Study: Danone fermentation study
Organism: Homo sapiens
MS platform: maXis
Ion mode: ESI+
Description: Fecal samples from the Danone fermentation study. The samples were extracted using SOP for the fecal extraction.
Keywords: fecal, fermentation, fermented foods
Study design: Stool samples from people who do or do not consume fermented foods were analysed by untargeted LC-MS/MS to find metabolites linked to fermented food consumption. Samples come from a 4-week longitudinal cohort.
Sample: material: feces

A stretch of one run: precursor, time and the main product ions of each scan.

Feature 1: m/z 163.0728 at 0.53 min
95.0480(56)
105.0326(598)
106.0371(123)
116.0486(80)
119.9744(75)
120.0766(77)
126.0406(70)
134.0048(65)
137.0434(87)
139.9792(58)
144.0455(334)
144.0981(114)
153.0270(58)
163.0750(999)

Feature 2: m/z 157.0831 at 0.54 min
78.9948(93)
88.0237(103)
88.9490(68)
100.9404(68)
106.9925(107)
110.0144(103)
117.9595(66)
127.0058(61)
128.0361(68)
133.9835(85)
141.0571(88)
143.9496(81)
144.0287(61)
157.0829(999)

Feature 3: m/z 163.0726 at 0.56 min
84.9622(93)
105.0330(262)
106.0330(80)
117.0720(109)
119.0050(89)
123.0455(96)
126.0313(86)
131.0859(80)
131.9710(83)
141.0487(86)
145.0209(109)
146.0572(105)
149.0310(89)
163.0760(999)

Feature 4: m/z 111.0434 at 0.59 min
78.0026(70)
83.0476(43)
87.0034(145)
88.9504(51)
96.0085(60)
111.0434(999)

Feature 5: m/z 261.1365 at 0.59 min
84.0801(536)
86.0937(405)
130.0938(492)
133.0126(449)
153.0856(681)
156.0692(507)
179.0428(478)
180.0247(449)
185.0381(550)
197.0147(536)
217.0809(478)
233.0900(420)
243.0917(449)
243.1328(999)

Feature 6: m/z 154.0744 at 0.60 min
79.0550(288)
95.0807(225)
97.0643(225)
105.0419(234)
111.0440(216)
113.0078(243)
114.0445(252)
118.9172(252)
119.0873(279)
136.0415(279)
139.0056(279)
142.0565(288)
145.0132(225)
154.0773(999)

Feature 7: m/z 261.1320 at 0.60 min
79.0562(708)
86.0929(509)
95.0503(509)
105.0310(527)
123.0375(436)
125.0525(581)
160.9901(472)
185.0724(490)
200.0642(599)
202.0175(563)
236.9389(527)
243.1363(945)
244.1237(999)
245.0894(436)

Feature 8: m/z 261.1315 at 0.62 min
105.0327(974)
132.1056(999)
141.0206(824)
162.0185(774)
167.0706(750)
172.0947(649)
179.0763(774)
188.0867(774)
200.0990(774)
209.0671(849)
215.0607(874)
225.0726(774)
229.0899(675)
242.1544(974)

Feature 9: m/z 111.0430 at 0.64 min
84.0796(59)
87.0043(141)
88.0238(54)
96.0084(153)
98.0037(59)
111.0430(999)

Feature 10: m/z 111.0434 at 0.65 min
75.0103(67)
82.0079(47)
83.0583(52)
87.0035(277)
88.9498(45)
90.9450(58)
96.0077(86)
97.0093(58)
107.0124(73)
111.0430(999)

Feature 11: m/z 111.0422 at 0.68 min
87.0022(205)
88.0031(48)
88.9998(46)
96.0101(223)
99.0123(42)
100.0209(54)
107.0112(60)
111.0420(999)

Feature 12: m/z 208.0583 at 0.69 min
126.0217(26)
144.0455(53)
145.0474(33)
146.0595(51)
161.0486(48)
161.0708(30)
162.0550(999)
163.0575(112)
181.0332(33)
190.0491(228)
191.0004(29)
193.0156(32)
203.9734(27)
208.0616(159)

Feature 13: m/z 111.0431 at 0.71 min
96.0076(176)
100.9421(45)
106.0162(88)
111.0442(999)

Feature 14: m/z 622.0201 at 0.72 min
165.0521(80)
221.0378(82)
331.9554(119)
337.1049(95)
348.1244(87)
348.9820(82)
413.9866(80)
446.8479(75)
462.0574(73)
475.9786(80)
483.1199(95)
500.8752(70)
520.0073(70)
622.0253(999)

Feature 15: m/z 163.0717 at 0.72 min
99.0415(94)
105.0335(831)
110.0109(101)
121.0790(74)
130.0271(121)
133.0531(87)
134.0564(235)
135.0804(94)
139.0111(101)
144.0443(255)
153.1849(107)
160.0698(121)
161.0585(87)
163.0740(999)

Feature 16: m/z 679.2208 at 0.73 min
337.0386(21)
337.0645(37)
337.1023(314)
338.1107(64)
339.1162(21)
365.0637(27)
365.1367(999)
366.1390(221)
459.0263(24)

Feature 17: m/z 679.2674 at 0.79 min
307.2881(34)
337.1041(662)
338.0811(47)
338.1126(100)
341.2760(41)
365.0655(32)
365.1369(999)
366.1426(288)
367.1386(32)
373.0776(46)
432.4013(27)
437.0885(29)
468.9997(27)
577.0034(27)

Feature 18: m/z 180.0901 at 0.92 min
95.9733(108)
105.0303(99)
109.0293(83)
115.0099(86)
150.0243(76)
150.0687(153)
151.0220(95)
151.0737(76)
161.0086(95)
162.1539(130)
165.0651(92)
171.0856(999)
177.9609(95)
180.0914(366)

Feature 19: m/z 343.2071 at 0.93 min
105.0331(104)
119.0490(22)
126.0531(21)
149.0590(31)
163.0753(626)
164.0777(33)
181.0856(79)
183.0994(999)
184.1013(122)
193.1288(22)
196.0725(21)
200.0723(22)
231.1016(28)
243.0564(21)

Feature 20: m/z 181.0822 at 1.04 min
84.9568(64)
97.9687(59)
113.9649(116)
118.0451(96)
131.9716(96)
141.9589(68)
154.9660(64)
157.9696(94)
159.9520(62)
171.0864(285)
175.0290(66)
175.9839(64)
177.9729(59)
181.0809(999)

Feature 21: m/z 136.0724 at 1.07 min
115.0422(104)
118.0292(119)
136.0727(999)

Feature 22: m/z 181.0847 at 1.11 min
95.9705(75)
105.0263(78)
105.0429(93)
115.9707(70)
123.0391(67)
127.1120(73)
131.9758(67)
141.9586(125)
151.0693(90)
155.1577(99)
157.9614(67)
159.0129(81)
159.9703(142)
181.0857(999)

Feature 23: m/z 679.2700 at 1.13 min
151.0426(20)
170.0862(22)
179.1160(28)
201.1065(29)
261.0065(30)
299.0376(20)
303.0540(26)
337.1073(356)
338.1042(128)
365.1365(999)
366.1369(211)
404.9845(21)
522.6194(25)
590.8672(27)

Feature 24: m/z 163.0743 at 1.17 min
105.0341(454)
116.9662(71)
124.0888(94)
131.9734(82)
139.9868(74)
151.0760(50)
163.0748(999)

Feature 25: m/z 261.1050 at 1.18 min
105.0340(394)
121.0272(310)
132.0791(366)
137.0559(310)
143.1108(999)
157.0256(352)
169.0851(394)
176.9300(549)
183.0500(324)
208.1363(380)
210.0718(296)
219.0344(408)
228.1332(507)
249.9205(310)

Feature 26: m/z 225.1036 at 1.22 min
84.9550(509)
87.0420(377)
105.0336(999)
107.0505(471)
135.0430(396)
141.9529(358)
150.9876(490)
155.9740(848)
178.0777(509)
181.0450(566)
189.1011(735)
203.0356(490)
203.0606(622)
218.9794(415)

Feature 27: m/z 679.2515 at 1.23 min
267.0564(27)
308.8930(30)
335.8735(27)
337.1066(623)
338.1029(103)
339.0885(24)
365.1370(999)
365.9975(23)
366.1373(351)
367.1479(43)
380.1305(29)
436.1456(24)
469.1111(25)
630.9130(37)

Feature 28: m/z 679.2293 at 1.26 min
153.0683(25)
280.8520(28)
314.9936(39)
337.1020(459)
338.1055(120)
358.7794(25)
364.3741(34)
365.1355(999)
366.1389(215)
367.1471(77)
408.0597(27)
418.2820(30)
502.7825(25)
510.5357(25)

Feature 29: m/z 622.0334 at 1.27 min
147.0132(89)
287.9427(79)
302.1512(113)
305.1109(150)
306.1367(104)
331.9515(101)
332.9398(79)
337.0952(183)
372.0426(119)
383.0981(113)
409.0653(128)
481.4310(92)
508.0869(110)
622.0271(999)

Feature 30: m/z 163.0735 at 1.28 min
101.9816(41)
105.0327(545)
115.0299(33)
135.0417(45)
140.0412(74)
143.9580(41)
145.0821(47)
148.0625(45)
163.0758(999)

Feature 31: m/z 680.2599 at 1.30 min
304.0721(27)
326.8911(23)
337.1047(524)
338.1038(112)
339.1143(39)
365.0203(22)
365.1353(999)
366.1392(279)
367.1338(28)
403.1027(26)
445.0946(21)
462.0972(24)
523.1423(24)
546.5257(24)

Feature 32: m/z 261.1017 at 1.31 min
105.0357(999)
111.0824(581)
132.9910(418)
149.0597(558)
151.1125(674)
171.0341(535)
176.9408(418)
179.8991(488)
199.0361(558)
204.2192(651)
219.0626(651)
221.9619(511)
243.0782(488)
243.1326(813)

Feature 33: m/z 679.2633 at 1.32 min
120.8535(24)
243.0995(34)
269.0424(24)
286.8347(27)
337.1053(549)
338.1055(95)
340.1506(24)
365.1363(999)
366.1380(137)
367.1241(35)
367.1511(26)
420.7366(25)
421.0026(27)
559.1442(24)

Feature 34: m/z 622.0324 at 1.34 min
130.1560(65)
231.9902(67)
243.9388(72)
269.9412(82)
306.9497(65)
338.1061(67)
358.3265(67)
393.9689(115)
427.1454(75)
476.9977(70)
496.0526(82)
501.0448(70)
554.7228(65)
622.0336(999)

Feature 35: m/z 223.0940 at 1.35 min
105.0332(118)
136.9288(49)
141.9571(79)
154.9403(49)
167.0181(51)
171.0470(51)
182.9894(69)
187.0674(49)
189.1277(53)
190.0761(86)
197.0122(51)
205.1286(51)
207.1456(58)
223.0958(999)

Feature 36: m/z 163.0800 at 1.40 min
97.0260(205)
105.0327(999)
106.0358(178)
106.9931(205)
113.0567(151)
116.9651(151)
135.9572(198)
151.0803(246)

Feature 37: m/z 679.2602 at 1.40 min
235.8722(26)
243.0969(25)
337.1030(624)
338.1113(134)
339.0838(30)
364.9674(34)
365.0747(44)
365.1367(999)
366.1375(174)
367.1438(66)
369.8617(26)
375.3143(27)
403.2545(44)
468.0206(25)

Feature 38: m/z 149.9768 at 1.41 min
105.0327(999)
106.0356(100)
118.9309(76)
122.0217(71)
126.9984(97)
131.9760(51)
138.9713(54)
148.0585(73)
149.9768(558)

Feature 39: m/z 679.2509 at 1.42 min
204.0856(24)
229.0517(27)
273.0758(24)
325.0451(24)
325.9480(26)
337.1045(525)
338.0518(24)
338.1063(83)
361.2134(27)
365.1362(999)
366.1387(333)
367.1451(73)
480.5085(24)
583.1351(27)

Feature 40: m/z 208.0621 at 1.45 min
105.0369(191)
125.9830(61)
134.0614(61)
148.0338(70)
156.9797(86)
160.0406(77)
161.0437(70)
162.0545(999)
163.0666(86)
179.0003(94)
189.1322(97)
190.0504(362)
191.0337(83)
208.0628(149)

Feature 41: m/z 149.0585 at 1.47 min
77.0356(31)
105.0329(224)
108.9546(13)
114.0573(18)
118.9337(10)
130.0054(11)
132.0013(26)
133.0181(13)
133.0546(20)
149.0594(999)

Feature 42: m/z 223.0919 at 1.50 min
84.9587(67)
105.0374(97)
131.0820(103)
142.0952(88)
147.1113(70)
157.0622(103)
163.0287(64)
179.0850(85)
190.9579(142)
205.0911(106)
206.0849(76)
206.9866(106)
215.0219(82)
223.0922(999)

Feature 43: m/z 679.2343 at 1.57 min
163.0730(49)
194.1319(24)
243.1005(25)
325.9215(23)
337.1027(393)
338.1071(33)
365.1366(999)
366.1422(221)
367.1308(46)
427.0602(24)
435.5258(21)
542.6495(22)
565.0262(32)

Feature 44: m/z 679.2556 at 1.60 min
259.2178(21)
295.0038(22)
337.1059(361)
338.1078(50)
365.1358(999)
366.1412(152)
436.9540(25)
546.1531(23)
551.8557(22)
597.5711(30)

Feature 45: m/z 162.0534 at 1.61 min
91.0547(65)
105.0322(280)
116.0456(125)
117.0527(53)
118.9967(50)
134.0576(90)
138.0486(134)
144.0370(109)
145.0483(81)
150.0564(72)
160.0331(137)
162.0548(999)

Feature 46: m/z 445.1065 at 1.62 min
111.0454(80)
129.1278(96)
160.9933(84)
218.1052(96)
219.1490(87)
222.0046(90)
227.9967(84)
233.0789(784)
234.0783(84)
261.1046(116)
337.1077(312)
340.1553(157)
436.0529(100)
445.1070(999)

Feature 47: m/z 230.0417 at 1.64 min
105.0342(105)
116.0692(64)
147.0232(69)
148.0867(64)
149.0651(86)
162.0513(64)
163.0290(69)
164.9100(58)
169.0455(64)
185.0074(69)
186.1336(61)
194.0297(86)
211.1483(61)
230.0440(999)

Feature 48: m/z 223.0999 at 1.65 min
105.0358(999)
114.9626(340)
138.0314(446)
147.0768(531)
149.0324(850)
162.1075(468)
163.0268(531)
163.1215(574)
172.9503(659)
178.0468(829)
190.0518(595)
190.9659(510)
200.9960(595)
203.0965(616)

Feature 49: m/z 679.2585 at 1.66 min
162.0548(21)
223.0628(21)
231.1198(28)
246.0024(29)
337.0594(45)
337.1016(492)
338.1064(111)
359.9699(26)
365.1358(999)
366.1387(282)
413.0587(21)
425.1289(23)
581.1038(25)

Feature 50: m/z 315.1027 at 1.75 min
102.0903(27)
105.0329(104)
149.0276(36)
149.0595(999)
150.0636(100)

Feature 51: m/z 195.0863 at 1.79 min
118.9238(75)
131.9741(56)
135.0400(254)
138.0617(238)
139.0711(88)
153.0023(85)
153.9531(88)
170.9736(63)
179.0984(56)
188.9343(63)
195.0860(999)

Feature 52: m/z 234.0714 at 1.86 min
105.0341(450)
105.0713(307)
115.9772(285)
143.0202(285)
152.0743(768)
182.0361(318)
183.9998(263)
202.0480(406)
206.9746(340)
211.0549(999)
217.1391(285)
218.0275(274)
220.0533(450)
228.9640(362)

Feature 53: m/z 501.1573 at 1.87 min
138.0576(67)
156.0668(72)
200.0149(93)
221.0711(76)
254.0604(83)
280.0799(67)
285.0602(102)
292.0837(107)
337.0949(93)
425.0160(76)
426.0614(98)
429.0876(64)
499.1571(86)
501.1599(999)

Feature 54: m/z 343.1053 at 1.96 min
105.0317(235)
106.0352(64)
133.0829(34)
163.0395(34)
163.0755(999)
164.0778(109)
167.0714(33)
181.0522(97)
185.0818(49)
250.1265(41)
255.0664(44)
276.0801(37)
283.0583(39)
326.0740(36)

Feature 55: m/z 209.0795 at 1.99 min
105.0319(341)
123.0925(79)
135.0838(79)
148.1207(76)
149.0590(246)
150.1055(95)
154.9983(87)
164.1057(81)
169.1193(111)
187.0072(76)
195.0612(79)
197.0622(100)
199.0557(95)
209.0808(999)

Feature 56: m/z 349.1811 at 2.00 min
125.0583(57)
133.9831(38)
139.0390(58)
153.0514(38)
154.0596(65)
185.0794(635)
186.0801(153)
206.0909(57)
227.2109(41)
265.9730(38)
285.0753(44)
303.0263(48)
347.6520(44)
349.1829(999)

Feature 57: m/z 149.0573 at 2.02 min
84.9545(16)
105.0318(233)
105.9642(15)
108.9861(18)
122.0616(17)
123.0753(21)
132.0051(34)
138.0443(18)
144.0411(15)
149.0593(999)

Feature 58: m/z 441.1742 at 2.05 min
185.0838(47)
189.0543(66)
203.0541(47)
205.1007(48)
210.0281(57)
216.0351(52)
231.1241(58)
232.0553(57)
233.0787(248)
273.0408(48)
335.1048(63)
373.1320(53)
439.1856(75)
441.1771(999)

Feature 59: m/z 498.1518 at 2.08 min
133.0492(80)
153.0525(176)
170.0549(141)
185.0815(999)
197.0802(143)
209.0783(141)
227.0903(232)
251.0886(72)
251.1287(102)
317.1218(165)
337.1013(95)
347.1376(85)
406.1154(72)
498.1468(490)

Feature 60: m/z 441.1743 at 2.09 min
127.0384(76)
149.0625(63)
158.0943(72)
166.0623(61)
168.0607(65)
207.0658(86)
233.0834(125)
259.0765(61)
285.7283(84)
298.0506(74)
326.1567(65)
356.1132(78)
423.0957(72)
441.1768(999)

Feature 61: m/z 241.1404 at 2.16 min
95.0841(64)
99.0480(62)
115.0750(79)
126.0546(90)
157.0737(64)
163.0724(62)
172.1163(81)
191.0482(59)
193.9335(68)
202.8697(66)
218.0926(73)
222.0672(84)
230.0676(62)
241.1419(999)

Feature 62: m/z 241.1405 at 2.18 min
110.9745(68)
126.0549(66)
143.0774(71)
152.1405(62)
157.0020(66)
159.1138(68)
161.0929(62)
176.0268(73)
183.0954(60)
203.0931(62)
216.0325(77)
223.0998(75)
227.0207(66)
241.1412(999)

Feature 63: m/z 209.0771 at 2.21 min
105.0129(42)
105.0344(226)
123.0809(40)
128.0251(38)
144.0529(36)
149.0618(183)
150.9610(47)
151.0665(90)
155.0478(47)
164.0685(33)
167.1154(41)
177.0535(33)
197.0654(45)
209.0779(999)

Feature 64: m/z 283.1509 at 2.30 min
97.0311(40)
122.0998(44)
133.0321(46)
144.0658(64)
160.9855(64)
172.0631(116)
210.0713(60)
211.1864(50)
229.0343(45)
247.1364(42)
265.1430(131)
270.0805(46)
281.1364(50)
283.1526(999)

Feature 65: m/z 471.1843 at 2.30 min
149.0581(79)
177.0520(41)
181.0493(43)
185.0453(51)
209.0971(39)
233.0716(36)
234.0886(114)
266.1594(33)
324.9898(34)
381.1087(39)
419.1179(38)
451.2126(45)
469.1674(56)
471.1821(999)

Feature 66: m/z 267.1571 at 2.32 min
105.0337(89)
142.0771(98)
160.9972(86)
176.0790(86)
179.0388(116)
183.0439(95)
209.1167(104)
217.0903(89)
231.1041(101)
242.0432(155)
245.0741(140)
249.1125(476)
251.0930(95)
267.1564(999)

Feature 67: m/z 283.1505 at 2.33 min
107.0449(28)
111.1190(33)
134.0934(31)
143.0928(52)
196.0908(27)
197.0836(30)
242.1458(28)
253.0899(35)
259.0703(30)
265.1452(98)
268.0786(66)
273.8621(38)
281.1384(127)
283.1515(999)

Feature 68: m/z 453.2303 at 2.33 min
117.0572(72)
136.0791(74)
219.0566(72)
239.0949(70)
251.1330(72)
267.0885(87)
340.0935(66)
369.1769(79)
417.1443(68)
433.1590(107)
435.2259(277)
436.2084(68)
450.2621(102)
453.2289(999)

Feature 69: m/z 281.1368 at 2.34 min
97.0275(92)
105.0331(123)
133.0963(126)
141.0848(110)
171.1340(89)
182.0870(89)
188.0354(116)
213.0698(147)
219.0696(95)
239.0772(89)
261.0710(138)
270.0793(218)
277.0049(89)
281.1363(999)

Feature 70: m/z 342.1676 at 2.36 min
105.0325(186)
163.0741(999)
181.0470(187)
202.1057(133)
234.0632(57)
265.0853(166)
266.0916(54)
282.0892(55)
297.1133(164)
298.1136(48)
299.1262(64)
319.1460(60)
325.1007(56)
342.1695(561)

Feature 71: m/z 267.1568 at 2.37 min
86.0972(72)
99.0442(67)
109.0659(72)
151.0831(67)
197.0146(63)
205.0571(74)
209.1120(115)
223.1617(72)
227.0616(67)
248.0723(81)
249.1045(83)
249.1447(65)
264.9381(70)
267.1587(999)

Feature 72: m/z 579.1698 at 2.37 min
149.0558(128)
154.0490(105)
262.1096(267)
267.1140(116)
267.1560(664)
283.1555(119)
337.1049(755)
338.0998(122)
344.1237(108)
365.1342(199)
366.1415(292)
481.2672(213)
577.1840(148)
579.1741(999)

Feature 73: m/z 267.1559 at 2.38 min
107.0906(40)
143.1092(39)
158.0738(40)
159.1079(39)
166.0152(35)
182.0635(47)
196.0810(35)
197.0113(63)
209.1106(46)
226.0854(40)
232.1043(38)
248.0939(74)
265.1453(40)
267.1550(999)

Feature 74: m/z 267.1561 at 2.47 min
141.0721(33)
144.0534(30)
144.8137(37)
167.0694(58)
178.0631(33)
181.1325(38)
197.0116(29)
213.1178(36)
216.0949(41)
230.0887(37)
231.0880(56)
249.1142(81)
265.1441(43)
267.1581(999)

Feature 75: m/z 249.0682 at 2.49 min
97.0989(103)
105.0314(106)
131.0853(96)
144.0573(145)
155.1079(103)
160.0787(116)
161.0957(96)
165.0889(93)
175.0769(138)
176.0435(100)
184.1063(109)
222.9928(106)
231.1036(119)
249.0694(999)

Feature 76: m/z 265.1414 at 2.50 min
105.0305(168)
135.0917(74)
153.0246(87)
191.0698(74)
195.0522(89)
196.1518(74)
203.0635(72)
204.0274(87)
207.0975(740)
215.0227(127)
249.1146(80)
249.1554(78)
256.0806(80)
265.1435(999)

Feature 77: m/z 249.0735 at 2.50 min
81.0707(78)
99.0435(81)
105.0358(192)
139.0475(121)
147.0797(90)
157.0501(118)
170.0077(87)
179.9819(105)
181.0565(81)
190.0305(102)
206.0935(93)
211.1344(99)
241.1070(90)
249.0742(999)

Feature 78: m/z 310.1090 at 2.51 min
150.0970(90)
211.0988(80)
217.0736(140)
234.0871(201)
235.0925(80)
238.0815(84)
265.0732(187)
280.0881(94)
295.0835(735)
306.0717(92)
308.0519(103)
308.0905(381)
308.1860(90)
310.1072(999)

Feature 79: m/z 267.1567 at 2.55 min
123.1141(39)
141.0941(52)
145.0704(35)
157.1088(37)
165.1026(44)
187.0745(77)
195.1522(40)
204.1459(36)
231.1044(42)
245.0562(37)
249.1105(137)
249.1341(62)
265.1375(79)
267.1582(999)

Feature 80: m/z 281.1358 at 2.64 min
81.0688(90)
126.0928(93)
134.1054(86)
139.0728(106)
140.9243(90)
160.0493(160)
167.1194(96)
183.0635(106)
197.0144(144)
206.0586(109)
208.8203(131)
237.0749(106)
245.1415(160)
281.1342(999)

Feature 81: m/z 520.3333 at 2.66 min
89.0598(317)
103.0380(91)
107.0728(91)
133.0847(279)
134.0851(82)
177.1084(171)
291.1114(96)
337.1083(225)
503.2551(92)
503.3115(844)
504.3076(317)
505.3137(134)
517.1995(89)
520.3354(999)

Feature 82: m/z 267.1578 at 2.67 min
153.0672(52)
159.0824(99)
171.0807(53)
187.0767(77)
198.0207(52)
205.0919(58)
216.0106(41)
220.1195(47)
245.0984(43)
249.0685(56)
249.1124(519)
250.1191(68)
265.1022(42)
267.1562(999)

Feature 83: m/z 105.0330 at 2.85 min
77.0383(110)
78.0409(27)
95.0489(100)
105.0325(999)

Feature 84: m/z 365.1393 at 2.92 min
105.0330(36)
135.0192(18)
163.0818(21)
183.0419(19)
194.0871(26)
212.9883(19)
219.1023(19)
225.0759(33)
236.1416(36)
248.2265(19)
312.2218(19)
321.1733(20)
363.1943(20)
365.1368(999)

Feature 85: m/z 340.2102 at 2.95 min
89.0582(667)
105.0326(211)
111.0720(127)
124.0767(159)
133.0849(485)
155.0983(161)
162.0618(74)
163.0747(641)
177.1119(247)
182.0772(77)
303.1515(69)
338.0474(75)
338.1077(999)
338.1717(122)

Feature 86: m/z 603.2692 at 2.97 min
167.0702(86)
209.0771(145)
227.0569(250)
245.0698(375)
246.0757(127)
263.0813(194)
263.1242(70)
264.0867(74)
337.1026(67)
338.1078(90)
365.1430(135)
415.1634(999)
416.1682(309)
417.1760(91)

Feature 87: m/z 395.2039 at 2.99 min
89.0622(54)
107.0704(56)
120.0473(56)
122.0681(54)
127.0730(58)
165.0897(78)
197.0124(70)
247.1059(66)
294.1460(56)
340.1786(70)
370.1765(121)
380.1357(67)
393.1932(179)
395.2058(999)

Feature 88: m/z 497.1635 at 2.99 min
107.0497(115)
161.0527(62)
181.0476(160)
187.1126(83)
260.0972(67)
263.0736(82)
281.1518(74)
317.1696(74)
357.1151(63)
445.7133(67)
481.1846(76)
495.2165(104)
495.2752(65)
497.1624(999)

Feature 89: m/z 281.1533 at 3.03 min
107.0488(999)
108.0526(111)
133.0642(672)
145.0626(116)
147.0807(381)
158.9924(73)
161.0954(313)
178.0643(73)
181.0149(112)
187.1102(323)
225.0471(74)
249.0849(80)
268.0983(870)
281.1552(596)

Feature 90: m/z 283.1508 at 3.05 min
95.0475(43)
97.0988(48)
107.0498(78)
133.0654(148)
134.0651(85)
144.9578(48)
162.1328(63)
165.0896(61)
187.0732(56)
197.0123(47)
211.0693(46)
223.1350(72)
281.1885(60)
283.1511(999)

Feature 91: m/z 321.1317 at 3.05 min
127.1137(33)
221.0819(40)
250.0877(39)
257.1271(69)
258.1169(75)
278.0767(57)
279.0868(165)
280.0963(41)
304.1219(161)
307.0834(999)
308.0875(207)
319.1526(67)
319.2164(44)
321.1331(201)
